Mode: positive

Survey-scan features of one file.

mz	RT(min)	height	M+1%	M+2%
295.123	0.26	3.5e4	11	59
265.146	0.26	5.0e4	9	-
204.228	0.27	5.6e4	-	-
203.370	0.27	3.1e4	-	-
129.139	0.28	1.5e5	6	-
112.113	0.28	9.8e4	5	-
146.165	0.30	4.0e4	-	-
215.224	0.30	1.4e5	11	-
110.008	0.31	2.4e5	11	11
128.021	0.31	1.6e5	-	-
242.002	0.31	9.6e4	27	-
223.990	0.31	5.9e4	25	27
123.041	0.31	5.0e4	-	-
260.010	0.31	3.2e4	31	31
130.087	0.32	1.3e5	5	-
147.113	0.32	3.5e4	-	-
304.897	0.32	3.6e4	-	-
223.026	0.33	1.2e5	-	-
320.872	0.33	6.4e4	-	-
207.051	0.33	6.3e4	-	-
359.003	0.33	5.1e4	-	-
336.845	0.33	4.4e4	-	-
374.975	0.33	3.4e4	-	-
274.877	0.33	2.6e5	-	-
206.886	0.33	2.2e5	-	-
122.924	0.33	1.8e5	-	-
494.813	0.33	1.1e5	-	-
290.850	0.33	1.0e5	-	-
190.913	0.33	9.5e4	-	-
426.828	0.33	8.8e4	-	-
510.789	0.33	8.8e4	-	-
410.853	0.33	8.3e4	-	-
478.841	0.33	7.7e4	-	-
235.059	0.33	5.3e4	-	-
208.886	0.33	4.1e4	-	-
442.800	0.33	3.9e4	-	-
562.804	0.33	3.5e4	-	-
358.837	0.33	3.1e4	-	-
394.878	0.33	3.0e4	-	-
578.778	0.33	3.0e4	-	-
251.032	0.34	1.1e5	-	-
239.921	0.34	6.9e4	-	-
255.896	0.34	6.2e4	-	-
201.936	0.34	1.6e5	-	-
212.853	0.34	3.9e4	-	-
296.069	0.35	9.5e5	6	5
222.031	0.35	3.8e5	-	-
364.910	0.35	6.0e4	7	26
175.119	0.35	4.4e5	6	-
206.057	0.35	8.4e4	-	-
203.054	0.35	8.0e4	-	-
280.095	0.35	7.5e4	-	-
348.935	0.35	5.0e4	6	19
399.146	0.35	3.9e4	16	-
332.959	0.35	3.1e4	-	-
184.074	0.36	2.1e6	5	1
258.113	0.36	1.7e6	6	1
104.107	0.36	6.4e5	4	-
184.319	0.36	4.7e4	-	-
367.143	0.36	4.4e4	-	-
291.133	0.36	3.3e4	-	-
258.403	0.36	3.2e4	-	-
162.114	0.36	7.2e5	6	-
130.050	0.36	1.3e5	4	-
489.118	0.36	9.3e4	12	2
148.060	0.36	5.6e4	5	-
527.075	0.36	4.0e4	14	7
511.103	0.36	3.4e4	13	3
118.086	0.37	2.0e5	4	-
381.082	0.37	7.0e4	9	7
365.108	0.37	5.2e4	9	-
98.985	0.37	2.5e5	-	-
543.139	0.37	4.2e4	15	9
132.079	0.38	5.4e5	3	-
146.118	0.38	1.2e5	7	-
287.246	0.38	7.1e4	13	-
203.152	0.38	5.9e4	-	-
264.121	0.38	5.7e4	-	-
134.119	0.38	1.2e5	-	-
116.071	0.38	6.8e4	5	-
230.097	0.39	3.6e4	22	-
160.136	0.40	5.9e5	7	-
348.072	0.40	5.5e4	10	-
112.050	0.40	3.3e4	-	-
152.056	0.40	3.2e4	-	-
204.126	0.41	1.3e6	7	1
177.958	0.43	1.1e5	2	-
214.920	0.52	8.5e5	-	-
84.960	0.52	7.8e5	-	-
298.045	0.52	8.3e4	-	-
279.096	0.52	5.1e4	-	-
316.056	0.52	3.2e4	-	-
160.134	0.53	1.0e5	7	-
152.057	0.53	3.7e4	-	-
112.050	0.54	4.9e4	-	-
113.035	0.54	3.8e4	-	-
219.020	0.55	1.1e5	5	-
174.992	0.55	1.0e5	4	-
169.036	0.55	6.3e4	-	-
204.125	0.56	1.2e6	7	1
123.056	0.57	1.5e6	4	-
133.033	0.57	6.4e4	-	-
308.093	0.59	4.2e5	8	4
346.038	0.59	3.0e4	-	-
137.049	0.60	3.6e6	10	-
119.035	0.60	1.1e5	-	-
137.318	0.60	8.6e4	-	-
110.034	0.60	3.6e4	-	-
137.899	0.60	3.2e4	-	-
220.999	0.60	1.5e5	6	-
159.029	0.60	1.4e5	5	-
136.062	0.68	3.2e4	-	-
153.041	0.68	2.6e5	4	-
348.072	0.68	2.1e5	9	1
248.149	0.74	4.2e4	10	-
202.180	0.76	1.2e5	10	-
152.058	0.82	1.2e5	-	-
329.027	0.83	9.6e4	9	-
113.035	0.83	3.7e4	-	-
267.059	0.84	1.8e5	8	-
147.044	0.86	6.4e4	8	1
136.076	0.86	2.3e5	-	-
165.056	0.86	1.7e5	8	-
182.081	0.86	1.5e5	8	-
123.045	0.86	9.6e4	6	-
119.049	0.86	7.6e4	8	-
189.007	0.91	4.1e4	-	-
248.149	0.94	8.5e4	10	-
132.102	1.00	4.3e4	-	-
216.056	1.00	4.1e4	8	-
214.920	1.02	8.9e5	4	-
84.960	1.02	8.4e5	-	-
298.045	1.02	9.1e4	-	-
241.981	1.02	3.3e4	-	-
613.158	1.04	3.3e5	18	8
484.116	1.04	8.6e4	14	8
651.106	1.04	5.7e4	21	9
307.084	1.04	1.0e6	20	-
326.057	1.04	2.6e5	21	-
345.031	1.04	7.3e4	22	-
268.103	1.25	2.3e5	9	1
136.062	1.25	6.8e4	6	-
152.058	1.46	2.9e5	-	-
574.161	1.46	4.7e4	19	4
284.099	1.46	4.4e4	-	-
306.081	1.46	4.0e4	-	-
137.047	1.47	1.2e6	4	-
559.150	1.47	7.0e5	17	2
353.041	1.47	5.5e4	12	-
220.999	1.47	3.9e4	-	-
559.392	1.47	3.0e4	2	-
291.070	1.48	4.3e5	9	1
307.045	1.48	1.1e5	9	-
214.920	1.52	8.5e5	-	-
84.960	1.52	8.0e5	1	-
186.925	1.52	1.8e5	-	-
238.887	1.52	9.1e4	-	-
298.045	1.52	8.7e4	11	-
599.087	1.52	5.0e4	-	-
316.055	1.52	3.3e4	11	2
214.090	1.59	6.1e4	-	-
173.078	1.66	1.2e5	5	-
143.997	1.75	1.0e5	-	-
630.085	1.87	6.7e4	19	7
346.034	1.87	5.4e4	-	-
542.067	1.87	5.0e4	13	-
327.060	1.87	4.4e4	24	-
355.039	1.87	4.3e4	23	-
112.050	1.87	4.8e4	-	-
653.112	1.87	4.7e4	-	-
152.056	1.88	1.0e5	-	-
354.030	1.88	5.4e4	-	-
669.106	1.88	6.4e4	17	4
479.580	1.89	4.8e4	46	-
120.082	1.90	2.3e6	8	-
166.086	1.90	3.8e5	8	1
103.055	1.90	3.5e5	6	-
654.096	1.90	7.5e4	16	5
95.049	1.90	4.0e4	6	-
118.066	1.90	3.7e4	-	-
250.038	1.90	3.2e4	-	-
320.096	1.93	6.9e4	11	2
367.149	1.93	4.3e4	15	-
359.196	1.95	3.6e4	19	-
488.235	1.97	1.3e5	16	3
250.093	1.97	4.6e4	10	-
364.876	2.01	4.3e4	58	-
214.920	2.02	8.8e5	-	-
84.960	2.02	8.0e5	-	-
186.925	2.02	1.8e5	-	-
298.045	2.02	7.1e4	-	-
398.200	2.02	3.7e4	-	-
359.196	2.04	2.7e5	17	2
298.115	2.05	1.0e5	11	-
268.103	2.05	8.8e4	10	-
136.062	2.05	4.4e4	-	-
217.104	2.11	8.2e5	6	-
220.117	2.11	4.6e4	-	-
230.141	2.13	8.5e4	12	-
384.115	2.14	5.1e4	13	2
232.157	2.22	4.5e5	9	1
417.244	2.22	3.0e4	18	-
302.195	2.24	4.5e4	14	-
261.130	2.30	1.1e5	7	1
298.097	2.30	1.0e5	10	4
341.186	2.31	1.8e6	18	2
341.518	2.31	3.3e4	20	-
171.097	2.31	1.2e5	23	-
485.358	2.33	9.0e4	21	-
243.184	2.33	5.5e4	24	-
188.071	2.34	1.0e6	8	1
146.060	2.34	1.4e5	6	-
118.066	2.34	6.8e4	7	-
343.199	2.34	3.7e4	19	-
205.097	2.34	3.6e4	12	-
217.098	2.39	3.9e4	-	-
311.175	2.42	3.2e5	15	1
305.158	2.44	5.7e4	11	-
143.996	2.44	5.4e4	-	-
97.992	2.46	3.9e4	-	-
125.987	2.47	1.6e5	-	-
301.119	2.48	4.8e4	11	5
357.179	2.51	4.3e4	19	-
214.920	2.52	9.7e5	4	-
84.960	2.52	8.4e5	-	-
186.924	2.52	1.9e5	-	-
241.981	2.52	3.4e4	-	-
341.186	2.54	4.0e4	18	-
349.184	2.56	4.8e4	12	-
770.735	2.60	6.0e4	-	-
660.628	2.60	5.4e4	-	-
678.925	2.60	5.2e4	5	-
661.059	2.60	4.5e4	-	-
791.910	2.60	4.1e4	113	-
771.069	2.60	3.4e4	-	-
578.302	2.60	3.1e4	-	-
709.937	2.61	5.0e5	-	-
710.078	2.61	5.0e5	0	2
710.220	2.61	3.6e5	-	-
709.795	2.61	3.5e5	4	2
828.091	2.61	3.0e5	4	-
710.362	2.61	2.1e5	-	-
827.922	2.61	2.0e5	137	-
828.421	2.61	1.9e5	-	-
621.318	2.61	1.3e5	-	-
621.448	2.61	1.2e5	-	-
709.653	2.61	1.1e5	-	-
710.504	2.61	1.0e5	-	-
621.573	2.61	9.7e4	-	-
621.195	2.61	8.8e4	63	-
993.504	2.61	7.9e4	8	-
660.775	2.61	7.7e4	-	-
679.067	2.61	7.5e4	-	-
827.755	2.61	7.0e4	79	-
993.704	2.61	6.7e4	5	-
660.919	2.61	6.5e4	-	-
679.208	2.61	6.3e4	-	-
792.078	2.61	5.4e4	-	-
993.303	2.61	5.4e4	25	-
834.412	2.61	5.0e4	7	-
993.904	2.61	4.9e4	-	-
770.568	2.61	4.7e4	119	-
679.354	2.61	4.5e4	-	-
710.646	2.61	4.2e4	9	-
715.499	2.61	3.9e4	-	-
715.356	2.61	3.8e4	-	-
834.747	2.61	3.7e4	-	-
834.245	2.61	3.6e4	125	-
792.412	2.61	3.4e4	-	-
621.073	2.61	3.1e4	22	9
621.820	2.61	3.0e4	-	-
316.212	2.62	2.5e5	13	1
325.193	2.66	3.3e6	26	2
163.102	2.66	9.9e5	16	-
325.518	2.66	8.3e4	-	-
217.098	2.66	6.2e4	9	-
189.077	2.66	5.3e4	23	-
307.181	2.66	3.4e4	19	-
326.519	2.66	3.3e4	-	-
617.361	2.70	5.9e4	25	5
777.884	2.70	1.4e5	8	-
777.633	2.70	8.3e4	152	-
778.386	2.70	6.6e4	-	-
758.975	2.71	2.8e5	3	-
758.776	2.71	2.6e5	9	-
759.174	2.71	2.1e5	2	-
948.461	2.71	1.4e5	8	-
759.373	2.71	1.4e5	-	-
948.210	2.71	1.2e5	95	-
758.573	2.71	1.0e5	61	-
948.965	2.71	6.0e4	-	-
766.563	2.71	5.2e4	6	-
766.359	2.71	4.4e4	15	-
947.961	2.71	4.3e4	-	-
766.766	2.71	3.8e4	-	-
538.783	2.75	3.1e4	-	-
341.185	2.77	4.4e4	18	-
327.208	2.79	6.6e5	16	1
164.107	2.79	5.5e4	20	-
235.181	2.84	3.9e5	13	1
341.186	2.86	1.4e5	17	-
565.605	2.87	4.0e4	91	-
214.920	3.02	9.3e5	4	-
84.960	3.02	8.1e5	-	-
726.341	3.11	5.9e4	74	-
260.185	3.16	5.3e4	12	-
182.191	3.17	1.4e5	10	-
241.105	3.18	3.9e4	8	-
766.778	3.32	4.9e4	-	-
766.937	3.32	3.1e4	-	-
846.069	3.33	4.9e4	-	-
845.965	3.33	4.9e4	-	-
830.592	3.33	3.9e4	-	-
185.114	3.33	3.5e4	8	-
712.084	3.33	3.4e4	-	-
769.522	3.33	3.2e4	-	-
846.268	3.33	3.1e4	-	-
906.009	3.33	3.0e4	-	-
705.223	3.33	6.7e4	-	-
991.377	3.39	3.3e4	-	-
991.191	3.41	3.9e4	-	-
932.944	3.41	3.4e4	-	-
933.065	3.41	3.3e4	-	-
775.426	3.47	3.0e4	-	-
214.920	3.52	9.1e5	4	-
84.960	3.52	7.8e5	-	-
298.045	3.52	4.5e4	-	-
171.148	3.54	3.6e4	-	-
218.212	3.54	1.2e5	10	-
695.882	3.60	7.3e4	73	-
476.908	3.60	3.8e4	73	-
706.872	3.60	3.4e4	82	-
233.077	3.62	7.1e4	10	-
196.171	3.68	8.0e4	-	-
761.913	3.77	4.0e4	-	-
914.098	3.77	3.9e4	8	-
914.297	3.77	3.2e4	-	-
913.891	3.77	3.0e4	19	-
214.920	4.01	8.6e5	-	-
84.960	4.01	7.8e5	-	-
298.044	4.01	3.7e4	-	-
471.183	4.21	3.4e4	19	-
246.244	4.27	1.3e5	-	-
435.167	4.27	1.5e5	17	49
187.127	4.27	1.1e5	9	4
398.341	4.29	2.9e5	22	2
261.110	4.39	8.3e4	11	-
214.920	4.51	8.7e5	4	-
84.960	4.51	7.6e5	-	-
298.045	4.51	3.8e4	-	-
158.154	4.66	8.7e4	8	-
225.195	4.71	5.3e4	12	-
309.131	4.86	4.0e4	13	-
275.277	4.90	5.8e4	-	-
230.246	4.92	4.8e4	14	-
230.249	4.93	4.3e4	16	-
290.268	4.95	7.1e4	15	-
616.177	4.97	2.3e5	32	5
214.920	5.01	8.4e5	4	-
84.960	5.01	7.1e5	-	-
288.291	5.09	5.3e4	16	-
491.229	5.11	5.3e4	20	52
215.158	5.11	4.0e4	12	-
242.285	5.12	1.9e5	13	-
230.246	5.22	3.2e4	13	-
344.278	5.23	4.0e4	19	2
125.987	5.28	1.7e5	-	-
387.322	5.33	3.6e4	21	-
459.245	5.45	1.1e6	18	2
475.221	5.45	2.0e5	17	6
459.465	5.45	4.8e4	3	-
238.112	5.45	4.6e4	25	-
413.337	5.49	5.1e4	23	3
468.310	5.50	5.0e4	20	3
302.305	5.50	3.4e4	18	-
214.920	5.51	7.9e5	4	-
84.960	5.51	6.5e5	-	-
186.925	5.51	1.6e5	-	-
279.097	5.51	4.2e4	15	-
318.301	5.53	1.1e5	15	2
354.284	5.61	8.7e4	14	2
359.239	5.61	5.8e4	15	3
337.105	5.62	1.5e5	15	-
468.310	5.62	8.5e5	17	2
253.633	5.62	1.3e5	19	-
490.290	5.62	8.1e4	17	-
104.106	5.62	7.2e4	4	-
468.527	5.62	4.0e4	-	-
552.260	5.62	3.2e4	24	5
518.322	5.67	3.7e4	22	5
494.322	5.68	9.3e4	19	-
228.270	5.70	5.1e4	16	-
282.281	5.73	1.8e5	16	-
289.143	5.73	8.2e4	13	2
416.335	5.76	4.4e4	19	3
452.278	5.77	1.4e5	16	2
516.307	5.80	1.8e5	18	-
267.139	5.80	5.1e4	-	-
494.326	5.80	1.8e6	18	2
266.641	5.80	2.3e5	4	1
